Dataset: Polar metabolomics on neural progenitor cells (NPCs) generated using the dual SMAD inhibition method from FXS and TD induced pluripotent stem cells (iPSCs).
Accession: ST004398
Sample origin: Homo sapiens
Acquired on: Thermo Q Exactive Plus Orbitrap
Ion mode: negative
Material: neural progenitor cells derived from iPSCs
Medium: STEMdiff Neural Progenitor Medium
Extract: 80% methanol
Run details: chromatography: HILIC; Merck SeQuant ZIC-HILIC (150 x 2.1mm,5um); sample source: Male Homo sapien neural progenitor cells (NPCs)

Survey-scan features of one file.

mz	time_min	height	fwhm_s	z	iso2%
106.036	0.13	2.6e5	13	-	-
106.043	0.13	2.0e5	6	-	-
175.025	0.13	1.4e5	7	-	-
106.043	0.23	1.6e5	6	-	-
117.020	0.25	3.6e5	9	-	-
107.043	0.27	1.3e6	9	-	-
106.036	0.32	1.5e5	20	-	-
107.049	0.37	2.8e5	16	-	-
146.046	0.44	1.9e5	9	-	-
111.055	0.47	1.1e6	19	-	-
117.020	0.47	4.0e5	9	-	-
215.068	0.59	1.8e5	11	-	-
192.088	0.59	1.5e5	49	-	-
201.041	0.59	1.3e5	11	-	-
192.041	0.59	1.3e5	32	-	-
195.067	0.59	1.3e5	11	-	-
170.996	0.61	1.5e5	35	-	-
115.002	0.63	1.6e5	36	-	-
157.086	0.63	1.3e5	10	-	-
220.083	0.68	2.1e5	3	-	-
109.051	0.68	1.6e5	39	-	-
186.066	0.68	1.6e5	6	-	-
117.020	0.75	8.0e5	22	-	-
118.003	0.75	3.7e5	26	-	-
217.073	0.75	3.2e5	30	-	-
187.073	0.75	3.0e5	43	-	-
192.077	0.75	2.1e5	32	-	-
215.068	0.75	2.1e5	43	-	-
220.083	0.75	2.0e5	4	-	-
175.098	0.75	1.7e5	22	-	-
110.071	0.83	1.4e5	29	-	-
130.086	0.87	1.4e5	29	-	-
74.023	0.92	9.7e5	119	-	-
76.003	0.92	6.4e5	7	-	-
115.014	0.92	5.8e5	11	-	-
79.029	0.92	4.1e5	14	-	-
94.040	0.92	3.9e5	22	-	-
132.029	0.92	3.2e5	10	-	-
170.046	0.92	2.8e5	26	-	-
178.072	0.92	2.7e5	26	-	-
106.043	0.92	2.7e5	20	-	-
85.003	0.92	2.3e5	43	-	-
182.056	0.92	2.2e5	46	-	-
148.014	0.92	2.2e5	20	-	-
112.003	0.92	2.1e5	16	-	-
126.066	0.92	2.0e5	6	-	-
129.029	0.92	2.0e5	7	-	-
83.032	0.92	2.0e5	59	-	-
207.052	0.92	1.9e5	24	-	-
195.052	0.92	1.9e5	36	-	-
176.093	0.92	1.8e5	29	-	-
96.019	0.92	1.8e5	11	-	-
127.014	0.92	1.7e5	24	-	-
190.081	0.92	1.7e5	20	-	-
125.054	0.92	1.6e5	29	-	-
80.010	0.92	1.6e5	102	-	-
108.008	0.92	1.6e5	7	-	-
204.052	0.92	1.6e5	43	-	-
148.070	0.92	1.6e5	40	-	-
201.041	0.92	1.6e5	43	-	-
134.059	0.92	1.6e5	17	-	-
174.030	0.92	1.6e5	9	-	-
178.081	0.92	1.5e5	11	-	-
167.045	0.92	1.5e5	30	-	-
209.067	0.92	1.5e5	29	-	-
174.086	0.92	1.4e5	27	-	-
123.038	0.92	1.4e5	14	-	-
181.072	0.92	1.4e5	14	-	-
102.018	0.92	1.3e5	7	-	-
134.046	0.95	2.2e5	34	-	-
106.036	1.02	2.7e5	17	-	-
131.060	1.02	1.8e5	40	-	-
179.093	1.02	1.5e5	29	-	-
181.051	1.02	1.5e5	16	-	-
124.039	1.02	1.5e5	42	-	-
170.071	1.02	1.5e5	42	-	-
117.020	1.14	5.5e5	14	-	-
182.046	1.14	2.4e5	16	-	-
189.089	1.14	2.0e5	46	-	-
216.052	1.14	2.0e5	9	-	-
188.082	1.14	1.6e5	47	-	-
214.109	1.14	1.5e5	40	-	-
215.105	1.14	1.4e5	16	-	-
129.045	1.14	1.3e5	17	-	-
146.046	1.16	2.5e5	36	-	-
207.088	1.16	2.3e5	57	-	-
215.057	1.16	1.7e5	16	-	-
163.069	1.16	1.6e5	30	-	-
156.040	1.16	1.4e5	20	-	-
145.059	1.16	1.3e5	6	-	-
75.007	1.18	9.2e5	24	-	-
73.028	1.18	1.7e5	112	-	-
91.039	1.21	1.5e5	37	-	-
170.996	1.23	1.7e5	50	-	-
106.043	1.26	1.9e5	7	-	-
122.054	1.26	1.6e5	56	-	-
103.998	1.35	1.4e5	44	-	-
134.046	1.38	1.7e5	9	-	-
72.008	1.40	2.0e5	36	-	-
181.072	1.40	1.5e5	19	-	-
139.069	1.40	1.4e5	7	-	-
106.036	1.42	2.3e5	7	-	-
174.086	1.42	1.4e5	23	-	-
153.041	1.42	1.4e5	6	-	-
132.029	1.45	2.2e5	13	-	-
172.957	1.50	2.2e5	98	-	-
162.959	1.54	2.1e5	98	-	-
115.002	1.54	1.7e5	32	-	-
106.036	1.57	1.8e5	13	-	-
187.062	1.64	1.2e6	20	1	-
202.073	1.64	1.1e6	19	-	-
94.003	1.64	1.1e6	17	-	-
96.055	1.64	1.1e6	20	-	-
160.051	1.64	1.1e6	20	-	-
134.071	1.64	9.6e5	24	-	-
135.030	1.64	9.0e5	19	-	-
190.073	1.64	8.7e5	20	-	-
116.024	1.64	8.4e5	22	-	-
184.062	1.64	8.4e5	19	-	-
174.078	1.64	7.1e5	17	-	-
117.020	1.64	7.0e5	19	-	-
135.066	1.64	6.9e5	30	-	-
185.082	1.64	6.8e5	20	-	-
212.094	1.64	6.6e5	20	-	-
132.019	1.64	6.4e5	19	-	-
162.077	1.64	6.1e5	19	-	-
160.062	1.64	5.7e5	19	-	-
100.998	1.64	5.5e5	7	-	-
159.030	1.64	5.4e5	19	-	-
151.061	1.64	5.3e5	17	-	-
156.056	1.64	5.2e5	19	-	-
178.061	1.64	5.1e5	20	-	-
204.088	1.64	5.0e5	20	-	-
147.030	1.64	4.9e5	20	-	-
115.014	1.64	4.8e5	16	-	-
193.072	1.64	4.7e5	19	-	-
200.057	1.64	4.6e5	32	-	-
97.003	1.64	4.6e5	16	-	-
205.072	1.64	4.5e5	20	-	-
169.051	1.64	4.4e5	22	-	-
76.987	1.64	4.4e5	7	-	-
176.057	1.64	4.3e5	19	-	-
199.073	1.64	4.2e5	19	-	-
155.035	1.64	4.2e5	19	-	-
188.093	1.64	4.0e5	19	-	-
255.100	1.64	4.0e5	8	-	-
123.030	1.64	3.9e5	16	-	-
211.073	1.64	3.8e5	22	-	-
142.040	1.64	3.7e5	22	-	-
199.062	1.64	3.6e5	19	-	-
218.104	1.64	3.5e5	17	-	-
218.068	1.64	3.4e5	17	-	-
143.035	1.64	3.2e5	22	-	-
149.082	1.64	3.1e5	19	-	-
189.041	1.64	3.0e5	20	-	-
93.044	1.64	3.0e5	19	-	-
201.089	1.64	3.0e5	19	-	-
119.035	1.64	2.9e5	17	-	-
139.061	1.64	2.8e5	16	-	-
160.070	1.64	2.6e5	20	-	-
85.003	1.64	2.5e5	17	-	-
108.032	1.64	2.5e5	37	-	-
112.003	1.64	2.4e5	16	-	-
190.061	1.64	2.4e5	19	-	-
146.046	1.64	2.4e5	19	-	-
212.057	1.64	2.4e5	20	-	-
144.019	1.64	2.2e5	20	-	-
216.052	1.64	2.2e5	20	-	-
132.029	1.64	2.2e5	4	-	-
207.088	1.64	2.2e5	37	-	-
170.046	1.64	2.1e5	20	-	-
164.057	1.64	2.1e5	19	-	-
119.043	1.64	2.0e5	23	-	-
217.084	1.64	2.0e5	17	-	-
174.041	1.64	1.9e5	16	-	-
149.071	1.64	1.9e5	26	-	-
189.089	1.64	1.9e5	20	-	-
197.057	1.64	1.9e5	16	-	-
215.068	1.64	1.9e5	16	-	-
154.025	1.64	1.9e5	14	-	-
188.046	1.64	1.8e5	17	-	-
206.068	1.64	1.8e5	19	-	-
207.052	1.64	1.7e5	6	-	-
194.056	1.64	1.7e5	20	-	-
176.065	1.64	1.7e5	19	-	-
186.066	1.64	1.6e5	11	-	-
163.069	1.64	1.6e5	11	-	-
190.081	1.64	1.6e5	16	-	-
153.066	1.64	1.6e5	19	-	-
186.041	1.64	1.6e5	20	-	-
181.051	1.64	1.6e5	11	-	-
195.067	1.64	1.5e5	17	-	-
179.093	1.64	1.5e5	26	-	-
175.025	1.64	1.5e5	17	-	-
204.052	1.64	1.5e5	17	-	-
176.093	1.64	1.4e5	23	-	-
199.098	1.64	1.4e5	29	-	-
101.982	1.64	1.4e5	10	-	-
192.041	1.64	1.4e5	29	-	-
163.050	1.64	1.4e5	9	-	-
129.029	1.64	1.4e5	14	-	-
166.025	1.64	1.3e5	16	-	-
175.098	1.64	1.3e5	13	-	-
120.032	1.64	1.3e5	20	-	-
120.019	1.66	7.8e5	37	-	-
108.027	1.66	1.5e5	16	-	-
188.082	1.66	1.5e5	19	-	-
196.062	1.71	5.9e5	19	-	-
223.073	1.71	3.1e5	18	-	-
192.088	1.71	1.8e5	16	-	-
221.068	1.71	1.8e5	5	-	-
215.104	1.71	1.8e5	13	-	-
102.055	1.71	1.5e5	10	-	-
131.043	1.74	2.1e5	19	-	-
187.081	1.74	2.1e5	17	-	-
174.030	1.74	1.4e5	17	-	-
170.996	1.76	1.7e5	10	-	-
124.039	1.76	1.4e5	19	-	-
773.535	1.81	8.2e5	10	1	-
771.519	1.81	3.1e5	7	1	-
799.551	1.81	2.2e5	7	-	-
745.504	1.81	1.9e5	9	-	-
131.060	1.81	1.7e5	27	-	-
747.519	1.83	7.3e5	9	-	-
167.045	1.83	1.5e5	14	-	-
834.528	1.83	1.5e5	6	-	-
786.530	1.85	1.3e6	9	1	-
810.530	1.85	9.3e5	9	1	-
812.546	1.85	8.8e5	9	1	-
861.551	1.85	4.5e5	7	1	26
838.561	1.85	4.5e5	10	1	-
859.535	1.85	3.5e5	9	1	-
473.283	1.85	3.3e5	10	1	-
836.545	1.85	3.3e5	9	1	-
758.498	1.85	2.8e5	7	-	-
840.576	1.85	2.5e5	9	-	-
808.514	1.85	2.3e5	6	-	-
406.777	1.85	1.6e5	9	-	-
857.519	1.85	1.5e5	7	-	-
835.534	1.85	1.3e5	7	-	-
485.283	1.86	6.3e5	9	1	6
405.769	1.86	2.9e5	7	2	-
404.761	1.86	2.8e5	9	2	-
417.769	1.86	1.5e5	7	2	-
883.536	1.88	1.1e6	9	1	-
788.546	1.88	9.3e5	10	1	-
392.761	1.88	5.3e5	10	2	-
760.514	1.88	5.0e5	9	1	-
393.769	1.88	4.3e5	8	2	-
784.515	1.88	2.2e5	7	-	-
418.777	1.88	2.1e5	7	2	-
379.753	1.88	1.7e5	11	2	-
297.153	1.88	4.7e5	11	1	-
312.172	1.88	2.2e5	11	-	-
764.525	1.90	1.1e6	11	1	-
766.534	1.90	8.6e5	20	1	-
748.528	1.90	6.8e5	17	1	-
722.514	1.90	4.5e5	14	1	-
429.374	1.90	4.5e5	9	1	-
738.510	1.90	2.3e5	7	-	-
776.562	1.90	1.8e5	9	-	-
223.028	1.90	1.3e5	16	-	-
536.505	1.91	3.3e5	12	1	-
281.249	1.93	5.4e5	41	1	5
743.544	1.93	5.2e5	30	-	-
714.509	1.93	4.3e5	17	-	-
740.525	1.93	4.2e5	14	1	-
750.545	1.93	4.2e5	28	1	-
269.131	1.93	2.2e5	9	-	-
447.135	1.93	5.7e5	9	1	-
210.078	1.95	9.5e5	31	-	-
214.073	1.95	8.6e5	11	-	-
183.067	1.95	8.1e5	16	-	-
117.020	1.95	7.2e5	10	-	-
203.093	1.95	6.5e5	16	-	-
115.014	1.95	4.6e5	13	-	-
230.104	1.95	4.5e5	11	-	-
226.073	1.95	4.1e5	7	-	-
229.084	1.95	4.0e5	10	-	-
219.088	1.95	3.4e5	10	-	-
172.051	1.95	2.7e5	17	-	-
190.061	1.95	2.7e5	7	-	-
845.575	1.95	2.6e5	18	-	-
768.557	1.95	2.6e5	33	-	-
144.019	1.95	2.5e5	14	-	-
174.041	1.95	2.5e5	10	-	-
134.046	1.95	2.4e5	33	-	-
192.077	1.95	2.2e5	9	-	-
168.077	1.95	2.1e5	37	-	-
137.054	1.95	2.0e5	14	-	-
215.068	1.95	2.0e5	7	-	-
214.109	1.95	1.9e5	9	-	-
199.081	1.95	1.8e5	7	-	-
148.070	1.95	1.7e5	6	-	-
110.071	1.95	1.7e5	40	-	-
195.067	1.95	1.5e5	17	-	-
297.244	1.95	1.5e5	14	-	-
171.102	1.95	1.5e5	9	-	-
83.032	1.95	1.5e5	6	-	-
596.335	1.95	2.3e5	12	1	-
388.156	1.97	2.8e5	10	1	-
248.080	1.97	2.7e5	10	2	-
239.060	1.97	2.5e5	15	-	-
724.530	1.97	2.3e5	17	-	-
253.217	1.97	2.0e5	54	1	22
715.512	1.97	1.9e5	23	-	-
671.467	1.98	3.4e5	20	1	-
646.454	1.98	1.6e5	17	-	-
325.202	1.98	1.3e5	11	-	-
846.588	2.00	1.2e6	27	-	-
221.154	2.00	1.1e6	9	1	-
742.541	2.00	9.6e5	27	-	-
236.096	2.00	7.2e5	7	1	11
844.572	2.00	4.7e5	23	-	-
716.525	2.00	3.8e5	27	-	-
752.561	2.00	3.7e5	34	-	-
790.524	2.00	3.5e5	13	-	-
271.155	2.00	3.3e5	8	-	-
255.160	2.00	2.7e5	10	1	-
870.588	2.00	2.1e5	14	-	-
744.553	2.00	2.1e5	28	-	-
269.212	2.00	2.0e5	11	-	-
267.197	2.00	1.9e5	9	1	-
816.540	2.00	1.7e5	9	-	-
339.302	2.00	1.5e5	10	1	-
872.603	2.00	1.5e5	18	-	-
700.500	2.00	1.4e5	20	-	-
395.244	2.00	1.6e5	13	-	-
311.223	2.00	1.4e5	10	-	-
279.124	2.02	2.6e5	11	-	-
118.003	2.02	2.5e5	13	-	-
244.138	2.02	2.2e5	7	-	-
220.084	2.02	2.2e5	16	-	-
295.155	2.02	2.0e5	14	1	-
139.061	2.02	2.0e5	14	-	-
85.003	2.02	1.9e5	7	-	-
187.081	2.02	1.7e5	9	-	-
217.084	2.02	1.7e5	9	-	-
219.175	2.02	1.7e5	7	-	-
263.142	2.02	1.6e5	7	-	-
236.105	2.02	1.6e5	16	-	-
168.040	2.02	1.5e5	10	-	-
277.145	2.02	1.5e5	11	-	-
247.170	2.02	1.4e5	11	-	-
251.165	2.02	1.4e5	11	-	-
411.239	2.03	1.0e6	10	1	-
269.140	2.03	5.6e5	9	-	-
401.088	2.03	4.8e5	8	1	-
645.451	2.03	4.4e5	20	-	-
263.165	2.03	4.3e5	7	1	-
265.181	2.03	3.5e5	11	1	-
297.171	2.03	3.4e5	11	1	-
274.049	2.03	3.1e5	8	2	-
307.155	2.03	2.7e5	11	1	-
549.104	2.03	2.3e5	9	1	-
281.176	2.03	1.7e5	13	-	-
291.160	2.03	1.6e5	14	-	-
205.159	2.04	8.2e5	16	1	-
199.170	2.04	6.7e5	11	-	-
325.166	2.04	4.9e5	14	1	-
249.149	2.04	2.5e5	13	-	-
185.154	2.04	1.7e5	14	-	-
207.138	2.04	1.5e5	16	-	-
427.234	2.05	8.0e5	9	1	-
362.172	2.05	4.6e5	8	1	-
323.150	2.05	1.6e5	13	-	-
267.160	2.05	1.5e5	11	-	-
327.181	2.07	6.2e5	9	1	-
847.591	2.07	5.4e5	27	-	-
673.482	2.07	4.5e5	28	-	-
283.155	2.07	2.2e5	13	-	-
211.133	2.07	2.0e5	9	-	-
794.554	2.09	6.4e5	28	-	-
171.138	2.09	5.8e5	10	-	-
253.145	2.09	5.1e5	9	1	-
700.530	2.09	3.1e5	34	-	-
699.498	2.09	2.8e5	24	-	-
209.154	2.09	2.0e5	13	-	-
753.564	2.09	1.7e5	14	-	-
180.041	2.09	1.5e5	9	-	-
313.166	2.09	1.5e5	17	-	-
616.472	2.10	1.8e5	23	-	-
239.129	2.10	1.5e5	17	-	-
117.020	2.12	4.7e5	6	-	-
131.043	2.12	2.3e5	17	-	-
106.036	2.12	2.1e5	17	-	-
236.078	2.12	2.0e5	9	-	-
209.094	2.12	2.0e5	6	-	-
182.963	2.12	1.7e5	13	-	-
216.052	2.12	1.5e5	6	-	-
134.059	2.12	1.4e5	7	-	-
165.040	2.14	4.6e5	11	-	-
763.562	2.14	3.3e5	23	1	-
429.250	2.14	2.3e5	14	-	-
365.139	2.14	1.9e5	11	1	-
329.190	2.14	1.9e5	8	-	-
254.031	2.14	1.8e5	7	-	-
717.528	2.14	1.6e5	27	-	-
480.310	2.14	1.3e5	14	-	-
822.579	2.16	4.7e5	27	-	-
